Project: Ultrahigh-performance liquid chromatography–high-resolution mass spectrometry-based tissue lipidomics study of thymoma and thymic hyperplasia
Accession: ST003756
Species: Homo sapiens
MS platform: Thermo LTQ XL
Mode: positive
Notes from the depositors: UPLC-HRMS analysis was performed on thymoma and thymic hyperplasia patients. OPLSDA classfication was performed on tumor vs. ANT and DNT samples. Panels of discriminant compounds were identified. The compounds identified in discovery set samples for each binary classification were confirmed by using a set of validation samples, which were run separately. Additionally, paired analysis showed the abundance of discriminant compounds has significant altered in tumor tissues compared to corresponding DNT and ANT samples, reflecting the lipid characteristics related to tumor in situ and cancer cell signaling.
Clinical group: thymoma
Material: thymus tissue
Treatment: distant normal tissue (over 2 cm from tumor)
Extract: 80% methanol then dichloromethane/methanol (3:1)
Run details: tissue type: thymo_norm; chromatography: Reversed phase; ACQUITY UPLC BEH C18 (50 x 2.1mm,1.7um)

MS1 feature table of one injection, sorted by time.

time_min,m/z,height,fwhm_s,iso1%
16.31,102.421,1.3e4,4,-
16.31,105.424,4.8e3,4,-
16.31,745.630,4.4e3,10,-
16.31,722.700,3.8e3,11,-
16.31,902.814,3.8e3,11,-
16.32,104.114,6.2e3,37,-
16.32,876.799,3.8e3,27,72
16.34,823.676,4.7e4,6,44
16.34,797.660,3.4e4,6,46
16.34,839.650,2.0e4,7,49
16.34,198.717,3.7e3,14,-
16.36,813.634,1.1e4,7,56
16.36,872.792,1.0e4,10,-
16.36,819.750,1.0e4,7,-
16.36,901.802,1.0e4,5,-
16.36,794.739,8.1e3,7,-
16.36,846.723,6.2e3,6,-
16.36,146.081,4.6e3,37,-
16.36,204.683,3.6e3,5,-
16.37,849.692,4.3e4,7,48
16.37,865.665,1.7e4,6,68
16.37,795.708,5.9e3,9,-
16.37,232.190,3.6e3,10,-
16.37,236.113,3.5e3,9,-
16.39,845.766,1.2e4,8,75
16.39,825.682,5.4e3,8,-
16.39,965.834,5.3e3,6,-
16.39,211.187,4.3e3,5,-
16.40,724.679,5.6e3,18,-
16.40,885.754,4.8e3,14,-
16.40,893.688,4.6e3,10,-
16.40,402.393,3.5e3,10,-
16.42,917.696,5.1e4,9,64
16.42,901.791,2.0e4,11,-
16.42,948.780,2.0e4,4,-
16.42,870.694,9.2e3,10,61
16.42,894.821,4.5e3,5,-
16.42,879.739,4.3e3,8,-
16.43,897.809,4.2e4,6,52
16.43,897.730,3.8e4,6,53
